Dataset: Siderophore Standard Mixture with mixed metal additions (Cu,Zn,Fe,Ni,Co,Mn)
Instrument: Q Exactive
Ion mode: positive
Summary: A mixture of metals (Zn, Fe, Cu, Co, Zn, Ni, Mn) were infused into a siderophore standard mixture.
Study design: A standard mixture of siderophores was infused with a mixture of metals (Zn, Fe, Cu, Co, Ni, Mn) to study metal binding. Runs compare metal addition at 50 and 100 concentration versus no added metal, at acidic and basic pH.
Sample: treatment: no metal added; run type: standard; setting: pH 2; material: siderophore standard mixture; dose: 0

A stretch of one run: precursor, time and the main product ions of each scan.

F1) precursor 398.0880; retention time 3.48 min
112.076 → 2.8;
131.974 → 3.2;
157.990 → 4.8;
166.990 → 4.7;
182.014 → 3.4;
184.007 → 2.7;
185.001 → 5.2;
199.017 → 17.6;
201.032 → 2.9;
210.011 → 2.6;
241.015 → 4.3;
283.026 → 4.9;
291.030 → 3.5;
301.036 → 21.1;
309.040 → 3.6;
313.035 → 6.6;
333.027 → 3.7;
398.089 → 100.0

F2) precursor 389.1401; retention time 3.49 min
104.993 → 100.0;
157.036 → 2.3;
235.955 → 2.5;
247.117 → 6.0;
307.138 → 82.8;
327.123 → 2.7;
329.120 → 36.1;
369.137 → 17.5;
389.141 → 23.9

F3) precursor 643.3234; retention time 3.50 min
84.082 → 2.2;
98.097 → 1.4;
230.082 → 1.4;
361.207 → 1.5;
425.197 → 6.5;
426.180 → 2.4;
443.208 → 4.8;
490.260 → 6.7;
497.219 → 2.5;
507.291 → 2.5;
508.273 → 10.5;
525.213 → 3.6;
525.299 → 6.1;
543.309 → 31.9;
581.326 → 1.7;
607.307 → 2.3;
625.317 → 2.0;
643.325 → 100.0

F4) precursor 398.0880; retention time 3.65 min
112.076 → 2.4;
157.990 → 3.6;
166.990 → 3.7;
173.013 → 2.5;
182.014 → 3.2;
185.001 → 4.9;
199.016 → 13.1;
201.033 → 4.1;
216.020 → 3.5;
224.995 → 3.7;
241.014 → 2.3;
266.059 → 2.9;
283.025 → 3.5;
301.036 → 14.1;
309.039 → 2.6;
313.036 → 4.7;
333.026 → 2.0;
398.088 → 100.0

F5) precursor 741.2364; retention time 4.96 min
112.076 → 6.8;
166.859 → 5.1;
199.017 → 13.6;
201.032 → 19.0;
214.005 → 5.1;
240.043 → 8.0;
295.049 → 5.7;
370.093 → 16.5;
398.089 → 33.3;
455.109 → 10.8;
506.672 → 5.7;
541.158 → 14.7;
569.150 → 37.8;
713.238 → 8.6;
741.236 → 100.0

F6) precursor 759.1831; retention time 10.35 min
137.024 → 8.0;
141.102 → 5.1;
194.081 → 5.1;
277.028 → 4.4;
308.009 → 7.4;
314.659 → 5.5;
321.081 → 4.2;
347.056 → 9.1;
348.065 → 37.7;
361.096 → 13.0;
404.114 → 27.9;
405.123 → 52.9;
488.155 → 4.8;
522.119 → 4.7;
540.130 → 9.9;
579.137 → 5.0;
623.168 → 94.4;
759.184 → 100.0

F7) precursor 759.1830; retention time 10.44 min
137.023 → 6.4;
154.061 → 4.0;
163.968 → 3.6;
194.082 → 6.8;
308.009 → 3.7;
314.707 → 5.2;
347.057 → 7.5;
348.064 → 25.0;
361.095 → 7.5;
365.068 → 9.0;
404.113 → 23.3;
405.122 → 38.0;
471.131 → 4.3;
540.128 → 11.1;
568.126 → 4.7;
601.663 → 3.5;
623.167 → 64.7;
759.184 → 100.0

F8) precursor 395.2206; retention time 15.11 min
116.972 → 22.7;
116.985 → 20.2;
131.000 → 14.8;
145.016 → 17.2;
158.995 → 37.0;
170.995 → 22.3;
173.011 → 49.7;
174.990 → 50.3;
177.006 → 20.0;
181.053 → 13.6;
185.011 → 17.6;
187.027 → 11.3;
189.006 → 43.6;
199.026 → 15.1;
209.083 → 14.3;
313.167 → 41.1;
331.178 → 100.0;
349.188 → 44.6

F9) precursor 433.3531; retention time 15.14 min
137.008 → 4.1;
153.003 → 26.3;
155.019 → 18.7;
171.014 → 100.0;
179.056 → 15.3;
197.066 → 42.5;
310.169 → 3.7;
328.181 → 15.0;
346.191 → 6.3;
391.306 → 3.4;
433.353 → 31.2

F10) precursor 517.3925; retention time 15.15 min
197.012 → 8.4;
198.991 → 8.5;
210.990 → 2.3;
213.007 → 19.8;
214.986 → 42.4;
225.043 → 6.2;
229.002 → 100.0;
230.981 → 14.6;
232.997 → 12.0;
239.059 → 8.8;
241.038 → 8.1;
247.012 → 16.5;
248.992 → 8.1;
255.054 → 15.1;
257.033 → 20.4;
275.043 → 2.5;
283.085 → 2.5;
517.393 → 72.7

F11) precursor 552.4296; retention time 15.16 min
197.012 → 6.0;
198.991 → 5.4;
213.007 → 12.4;
214.986 → 24.6;
225.043 → 5.6;
229.002 → 61.3;
230.981 → 8.6;
232.996 → 6.5;
239.059 → 7.3;
241.039 → 7.0;
247.012 → 10.2;
248.991 → 5.0;
255.054 → 11.3;
257.033 → 17.9;
283.086 → 2.3;
517.393 → 100.0

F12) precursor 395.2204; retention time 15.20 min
116.972 → 17.0;
116.985 → 16.0;
145.016 → 12.9;
158.995 → 32.3;
170.995 → 26.8;
173.011 → 52.1;
174.990 → 50.3;
177.006 → 20.4;
181.053 → 11.9;
185.012 → 16.5;
187.027 → 13.0;
189.006 → 47.8;
195.068 → 12.8;
203.021 → 14.1;
313.168 → 43.0;
331.178 → 100.0;
349.188 → 52.0;
367.200 → 12.1
